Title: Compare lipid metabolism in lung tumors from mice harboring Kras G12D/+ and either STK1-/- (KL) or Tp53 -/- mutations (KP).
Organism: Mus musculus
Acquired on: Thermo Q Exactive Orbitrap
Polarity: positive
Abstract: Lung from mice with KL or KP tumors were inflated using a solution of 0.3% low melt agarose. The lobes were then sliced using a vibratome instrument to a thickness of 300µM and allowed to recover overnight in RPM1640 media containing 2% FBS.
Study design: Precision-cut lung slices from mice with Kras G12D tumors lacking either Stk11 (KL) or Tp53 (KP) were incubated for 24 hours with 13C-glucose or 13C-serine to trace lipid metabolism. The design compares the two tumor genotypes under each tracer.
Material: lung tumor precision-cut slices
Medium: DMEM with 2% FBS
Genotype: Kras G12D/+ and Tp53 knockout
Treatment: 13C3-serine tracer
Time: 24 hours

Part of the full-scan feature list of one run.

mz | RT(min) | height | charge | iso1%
814.559 | 9.93 | 5.7e5 | 1 | 44
922.531 | 9.94 | 5.0e6 | 1 | 59
893.576 | 9.94 | 3.3e6 | 1 | 46
660.304 | 9.94 | 3.0e6 | 1 | 35
955.591 | 9.94 | 2.3e6 | 1 | 59
746.532 | 9.94 | 1.3e6 | - | -
678.314 | 9.94 | 8.6e5 | 1 | 40
900.549 | 9.94 | 6.7e5 | 1 | 48
898.531 | 9.94 | 5.8e5 | 1 | 51
597.519 | 9.96 | 1.3e6 | 1 | 36
931.591 | 9.97 | 4.5e6 | 1 | 53
936.546 | 9.97 | 1.6e6 | 1 | 60
919.586 | 10.00 | 5.2e6 | 1 | 51
924.546 | 10.01 | 1.2e6 | 1 | 53
606.449 | 10.01 | 9.9e5 | 1 | 37
927.535 | 10.01 | 9.3e5 | 1 | 52
585.524 | 10.01 | 8.2e5 | 1 | 41
902.566 | 10.01 | 6.9e5 | 1 | 54
512.197 | 10.03 | 2.4e6 | 1 | 22
799.676 | 10.03 | 1.1e6 | 1 | 49
967.591 | 10.03 | 7.8e5 | 1 | 65
1686.892 | 10.03 | 6.6e5 | 1 | 94
827.708 | 10.04 | 5.7e6 | 1 | 51
832.958 | 10.04 | 2.2e6 | 2 | 84
860.314 | 10.04 | 1.4e6 | 1 | 36
1664.910 | 10.04 | 5.8e5 | 1 | 103
849.690 | 10.05 | 1.1e6 | 1 | 55
911.586 | 10.06 | 3.2e6 | 1 | 54
916.542 | 10.06 | 5.6e5 | 1 | 47
943.591 | 10.06 | 2.9e6 | 1 | 56
1153.720 | 10.06 | 1.2e6 | 1 | 68
948.546 | 10.06 | 6.3e5 | 1 | 51
759.929 | 10.08 | 1.8e6 | 2 | 82
510.451 | 10.09 | 6.2e6 | 1 | 35
862.624 | 10.10 | 3.2e6 | 1 | 53
1518.853 | 10.10 | 1.3e6 | 1 | 84
722.532 | 10.10 | 1.2e6 | 1 | 45
657.234 | 10.11 | 5.6e6 | 1 | 28
1540.834 | 10.11 | 1.5e6 | 1 | 81
1065.704 | 10.11 | 1.0e6 | 1 | 68
580.433 | 10.13 | 3.7e6 | 1 | 32
775.567 | 10.13 | 8.3e5 | - | -
945.602 | 10.14 | 6.2e5 | 1 | 53
521.456 | 10.15 | 2.1e6 | 1 | 37
673.589 | 10.15 | 1.1e6 | - | -
694.501 | 10.16 | 3.5e6 | 1 | 37
776.232 | 10.16 | 5.5e5 | 1 | 62
774.564 | 10.17 | 1.8e6 | - | -
962.926 | 10.18 | 1.2e6 | 1 | 77
645.626 | 10.18 | 1.2e6 | 1 | 47
538.386 | 10.18 | 9.0e5 | 1 | 32
674.592 | 10.18 | 5.5e5 | 1 | 24
668.634 | 10.19 | 2.3e6 | 1 | 50
566.441 | 10.19 | 8.5e5 | 1 | 38
571.396 | 10.19 | 6.4e5 | 1 | 36
1356.799 | 10.19 | 6.2e5 | 1 | 73
595.472 | 10.19 | 6.1e5 | 1 | 47
885.809 | 10.19 | 6.1e5 | - | -
749.543 | 10.19 | 1.4e6 | 1 | 48
822.564 | 10.20 | 6.7e5 | 1 | 51
927.811 | 10.21 | 2.2e6 | 1 | 48
951.811 | 10.21 | 1.3e6 | 1 | 47
903.813 | 10.21 | 1.2e6 | 1 | 58
900.801 | 10.21 | 1.1e6 | 1 | 77
902.818 | 10.21 | 1.1e6 | - | -
884.806 | 10.21 | 9.7e5 | - | -
807.501 | 10.21 | 6.6e5 | 1 | 49
824.527 | 10.21 | 6.2e5 | 1 | 44
948.801 | 10.22 | 2.8e6 | 1 | 66
877.795 | 10.22 | 2.1e6 | 1 | 56
874.785 | 10.22 | 1.7e6 | 1 | 61
924.801 | 10.22 | 1.7e6 | 1 | 62
737.640 | 10.22 | 1.3e6 | 1 | 48
571.471 | 10.22 | 1.2e6 | 1 | 43
1169.714 | 10.22 | 1.1e6 | 1 | 66
752.506 | 10.22 | 7.4e5 | - | -
735.624 | 10.22 | 7.3e5 | 1 | 50
848.527 | 10.22 | 5.6e5 | 1 | 51
928.832 | 10.23 | 8.1e5 | 1 | 70
646.539 | 10.24 | 1.9e6 | 1 | 46
722.532 | 10.24 | 1.5e6 | 1 | 44
651.495 | 10.24 | 9.9e5 | 1 | 39
1030.623 | 10.24 | 6.5e5 | 1 | 69
985.601 | 10.25 | 3.5e6 | 1 | 63
1202.334 | 10.25 | 5.9e5 | - | -
718.500 | 10.25 | 5.7e5 | 1 | 59
1153.719 | 10.26 | 1.3e6 | 1 | 71
723.660 | 10.26 | 6.6e5 | 1 | 53
937.601 | 10.26 | 3.7e6 | 1 | 55
759.620 | 10.26 | 1.4e6 | 1 | 43
966.556 | 10.26 | 1.0e6 | 1 | 62
632.463 | 10.26 | 1.0e6 | - | -
564.401 | 10.26 | 1.0e6 | 1 | 36
1156.738 | 10.26 | 9.6e5 | 1 | 66
820.546 | 10.26 | 7.9e5 | 1 | 47
747.536 | 10.26 | 7.1e5 | - | -
627.534 | 10.27 | 1.1e6 | 1 | 56
674.477 | 10.27 | 5.8e5 | 1 | 47
975.617 | 10.31 | 1.3e6 | 1 | 67
951.615 | 10.31 | 6.3e5 | 1 | 58
895.590 | 10.32 | 2.1e6 | 1 | 50
547.471 | 10.33 | 5.2e6 | 1 | 38
736.512 | 10.33 | 1.9e6 | 1 | 43
741.466 | 10.33 | 8.1e5 | - | -
743.625 | 10.33 | 5.6e5 | 1 | 41
719.485 | 10.33 | 1.4e6 | 1 | 38
889.498 | 10.34 | 2.9e6 | 1 | 61
796.548 | 10.34 | 1.1e6 | - | -
800.532 | 10.34 | 6.9e5 | 1 | 56
817.559 | 10.34 | 6.7e5 | 1 | 51
867.516 | 10.35 | 4.5e6 | 1 | 56
536.467 | 10.35 | 3.9e6 | 1 | 35
831.495 | 10.35 | 3.2e6 | 1 | 51
773.551 | 10.36 | 1.2e6 | 1 | 22
898.543 | 10.36 | 6.5e5 | 1 | 55
843.517 | 10.37 | 1.6e6 | 1 | 53
783.563 | 10.37 | 1.1e6 | 1 | 46
807.495 | 10.37 | 1.0e6 | 1 | 46
825.506 | 10.38 | 3.2e6 | 1 | 54
860.543 | 10.38 | 3.0e6 | 1 | 53
752.506 | 10.38 | 1.3e6 | - | -
750.564 | 10.38 | 1.2e6 | 1 | 46
590.480 | 10.38 | 8.8e5 | 1 | 38
772.548 | 10.39 | 2.4e6 | - | -
850.542 | 10.39 | 1.5e6 | 1 | 37
865.498 | 10.39 | 1.2e6 | 1 | 43
833.517 | 10.39 | 1.2e6 | 1 | 49
585.240 | 10.39 | 7.5e5 | - | -
836.543 | 10.40 | 6.2e6 | 1 | 48
819.516 | 10.40 | 3.7e6 | 1 | 58
783.495 | 10.40 | 2.8e6 | 1 | 48
841.498 | 10.40 | 2.4e6 | 1 | 48
987.617 | 10.40 | 6.3e5 | 1 | 59
547.519 | 10.41 | 2.6e6 | 1 | 38
992.739 | 10.41 | 1.0e6 | 1 | 63
587.512 | 10.41 | 7.1e5 | 1 | 41
1171.730 | 10.41 | 6.9e5 | 1 | 65
788.543 | 10.43 | 1.1e6 | 1 | 45
771.517 | 10.43 | 1.1e6 | 1 | 50
759.495 | 10.43 | 6.7e5 | - | -
753.506 | 10.44 | 2.3e6 | 1 | 42
735.495 | 10.44 | 1.1e6 | 1 | 34
793.499 | 10.44 | 1.0e6 | 1 | 49
540.503 | 10.45 | 5.1e6 | 1 | 35
798.564 | 10.45 | 1.9e6 | 1 | 50
729.543 | 10.45 | 1.5e6 | 1 | 37
734.498 | 10.45 | 6.6e5 | - | -
579.509 | 10.45 | 5.5e5 | 1 | 45
934.639 | 10.46 | 3.3e6 | 1 | 64
673.527 | 10.47 | 2.3e6 | 1 | 45
810.527 | 10.47 | 1.2e6 | 1 | 53
988.941 | 10.47 | 2.5e6 | 1 | 72
969.607 | 10.47 | 1.6e6 | 1 | 56
621.487 | 10.47 | 1.4e6 | 1 | 43
948.559 | 10.47 | 9.4e5 | 1 | 58
963.618 | 10.47 | 6.5e5 | 1 | 57
874.543 | 10.48 | 5.2e6 | 1 | 48
857.517 | 10.48 | 3.9e6 | 1 | 49
767.482 | 10.48 | 2.7e6 | 1 | 43
748.548 | 10.48 | 2.2e6 | 1 | 43
879.499 | 10.48 | 1.1e6 | 1 | 51
745.501 | 10.49 | 5.1e6 | 1 | 42
945.572 | 10.49 | 6.2e5 | 1 | 66
692.522 | 10.49 | 5.9e5 | 1 | 43
886.559 | 10.50 | 1.7e6 | 1 | 55
851.521 | 10.50 | 1.7e6 | 1 | 50
945.607 | 10.51 | 3.9e6 | 1 | 51
924.559 | 10.51 | 2.5e6 | 1 | 53
907.533 | 10.51 | 1.3e6 | 1 | 49
869.533 | 10.51 | 6.7e5 | 1 | 53
903.560 | 10.51 | 5.7e5 | 1 | 43
891.515 | 10.51 | 5.5e5 | 1 | 68
1202.334 | 10.53 | 7.5e5 | 1 | 113
594.449 | 10.53 | 7.0e5 | 1 | 40
881.515 | 10.54 | 8.6e5 | 1 | 49
695.502 | 10.54 | 7.0e5 | 1 | 47
902.565 | 10.54 | 6.4e5 | - | -
959.622 | 10.54 | 5.7e5 | 1 | 56
859.533 | 10.54 | 3.0e6 | - | -
884.541 | 10.54 | 2.4e6 | - | -
776.580 | 10.54 | 1.3e6 | 1 | 47
725.512 | 10.54 | 1.0e6 | 1 | 36
678.507 | 10.54 | 8.4e5 | 1 | 48
905.514 | 10.54 | 5.9e5 | - | -
876.559 | 10.55 | 3.9e6 | 1 | 52
673.589 | 10.55 | 1.1e6 | 1 | 56
717.467 | 10.56 | 3.1e6 | 1 | 39
860.542 | 10.57 | 4.4e6 | 1 | 45
947.619 | 10.57 | 8.3e5 | 1 | 66
671.503 | 10.58 | 2.1e6 | 1 | 49
800.580 | 10.58 | 1.4e6 | 1 | 46
623.385 | 10.58 | 1.3e6 | 1 | 38
680.522 | 10.58 | 1.2e6 | 1 | 36
791.483 | 10.58 | 6.1e5 | 1 | 56
786.527 | 10.59 | 4.2e6 | 1 | 42
769.500 | 10.59 | 2.1e6 | 1 | 52
663.676 | 10.59 | 1.0e6 | 1 | 49
827.522 | 10.59 | 7.8e5 | 1 | 56
566.454 | 10.59 | 7.2e5 | 1 | 32
759.495 | 10.60 | 3.3e6 | 1 | 54
